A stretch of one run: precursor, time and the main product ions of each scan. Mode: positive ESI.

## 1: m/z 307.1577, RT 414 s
197.0118:17 198.9909:11 213.0063:24 214.9857:44 225.0429:15 229.0015:100 230.9812:11 232.9967:15 239.0588:18 241.0379:12 247.0120:23 255.0534:21 257.0326:30 307.1573:48

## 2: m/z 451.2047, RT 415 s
141.0699:2 155.0853:3 195.0927:3 223.0865:100 224.0943:17 225.1022:7 236.0939:2 237.1022:3 336.1252:3 419.1762:3 451.2015:30

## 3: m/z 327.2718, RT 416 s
77.0060:31 81.0707:4 83.0864:4 95.0164:100 95.0864:2 97.1020:4 109.1019:3 113.0271:2 118.0323:11 249.2579:2 309.2621:4

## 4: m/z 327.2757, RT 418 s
77.0060:34 81.0704:3 83.0864:5 95.0164:100 95.0860:4 97.1015:4 109.0320:3 109.1014:2 113.0266:2 118.0322:14 309.1550:3 309.2618:6 327.2750:18

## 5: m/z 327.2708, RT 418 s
77.0059:34 81.0707:4 83.0863:3 95.0163:100 95.0863:4 97.1020:3 109.1014:2 113.0270:2 118.0321:14 309.2619:3

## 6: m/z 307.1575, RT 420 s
197.0117:19 198.9907:12 213.0062:27 214.9856:44 225.0430:16 229.0014:100 230.9806:12 232.9964:15 239.0587:21 241.0380:14 247.0119:24 255.0536:21 257.0325:29 307.1573:47

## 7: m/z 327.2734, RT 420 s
77.0060:31 81.0705:4 83.0860:3 95.0164:100 95.0860:4 97.1017:3 109.1015:2 113.0266:3 118.0322:13 307.8803:2 309.2601:3 327.2744:43

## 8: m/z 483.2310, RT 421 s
223.0860:5 235.0867:11 249.0655:9 251.0812:11 259.0865:11 261.1022:6 277.0971:8 307.9622:7 405.1961:64 433.1908:62 451.1412:5 451.2013:63 465.2138:10 483.2275:100

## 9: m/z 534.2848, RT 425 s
81.0551:2 83.0498:4 105.0702:100 119.0494:14 202.9568:3 210.1919:3 249.1118:9 256.2631:15 289.7071:3 369.1687:5

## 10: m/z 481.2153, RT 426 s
205.0758:11 207.0917:19 222.0785:7 233.0709:20 235.0861:7 251.0814:57 265.0971:100 319.1230:5 347.1183:6 365.1289:4 431.1754:11 449.1859:27 463.2005:9 481.2100:35

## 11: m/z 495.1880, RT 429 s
155.0857:14 167.0853:12 223.0853:6 249.0659:100 251.0814:7 265.0972:28 267.0762:50 269.0916:6 307.9830:7 308.0110:6 417.1585:11 427.1423:12 445.1552:12 477.1807:28

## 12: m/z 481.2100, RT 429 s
206.0842:10 207.0917:52 233.0709:8 235.0865:14 251.0815:47 253.0977:11 265.0970:100 319.1234:9 347.1177:17 403.1800:8 431.1744:29 449.1861:51 463.2030:15 481.2071:33

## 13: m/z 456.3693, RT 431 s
137.0086:3 153.0034:23 155.0191:17 171.0140:100 172.9932:2 179.0554:11 181.0709:3 194.0300:4 197.0661:46 220.0828:3 391.3049:5 433.3526:29

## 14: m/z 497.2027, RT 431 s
169.1013:6 193.0758:4 197.0965:7 223.0853:4 249.0658:100 251.0815:12 263.0807:4 267.0762:52 405.1960:5 433.1906:5 447.1703:13 453.2162:4 465.2213:7 479.1967:16

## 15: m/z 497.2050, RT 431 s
169.1008:6 197.0962:7 223.0866:5 249.0658:100 251.0809:15 267.0763:62 307.9396:5 307.9793:5 363.1133:5 405.1953:6 433.1908:5 447.1694:15 465.2211:8 479.1999:14

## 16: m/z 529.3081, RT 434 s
76.9830:3 76.9923:5 193.0765:6 222.0781:4 239.1065:7 307.1547:4 307.9058:4 307.9471:11 307.9805:4 423.2060:6 441.2162:28 511.2254:4 511.2957:46 529.3058:100

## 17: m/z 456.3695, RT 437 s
137.0090:3 153.0034:20 155.0190:17 171.0140:100 179.0554:10 181.0715:2 194.0300:5 197.0661:45 220.0828:4 307.9468:3 307.9826:2 391.3066:3 433.3529:27

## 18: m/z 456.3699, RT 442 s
137.0085:4 153.0034:20 155.0190:20 171.0140:100 179.0554:13 181.0706:3 194.0296:4 197.0661:48 220.0818:3 307.9481:3 391.3063:5 433.3531:27

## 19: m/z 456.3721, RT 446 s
137.0086:4 153.0034:20 155.0190:23 156.9985:2 171.0140:100 179.0555:13 181.0714:2 194.0302:5 197.0661:47 220.0817:3 307.9282:2 307.9632:2 391.3050:4 433.3531:27

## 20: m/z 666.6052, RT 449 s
137.0085:4 153.0034:18 155.0191:20 171.0140:100 194.0298:6 307.9727:3 308.0031:2 389.2880:2 391.3057:18 407.3009:4 643.5873:14

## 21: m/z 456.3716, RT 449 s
137.0086:3 153.0035:19 155.0191:18 171.0140:100 178.0347:2 179.0556:9 181.0712:3 194.0298:5 197.0660:47 220.0819:3 307.8838:3 391.3052:3 415.3400:2 433.3527:25

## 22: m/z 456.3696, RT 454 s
137.0084:3 153.0033:20 155.0192:18 156.9987:2 171.0139:100 179.0552:11 194.0302:4 197.0660:48 220.0822:3 391.3052:3 433.3529:29

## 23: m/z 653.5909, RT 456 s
77.0059:4 81.0704:4 83.0862:3 85.1016:3 95.0164:20 95.0862:6 96.9956:3 97.1014:3 99.0266:9 117.0370:100 118.0320:3 135.0473:16 307.9829:3 369.3181:5

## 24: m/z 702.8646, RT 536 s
76.9759:2 76.9803:3 90.9771:37 158.9641:45 226.9514:100 294.9383:4 307.8385:3 307.8972:5 307.9323:4 362.9263:17 430.9124:5 485.4906:2

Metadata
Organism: Pseudomonas chlororaphis
Acquired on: Q-Exactive
Strain: SMMP3
Dataset: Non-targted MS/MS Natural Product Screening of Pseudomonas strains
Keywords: Natural Product Discovery, Pseudomonas, MS/MS
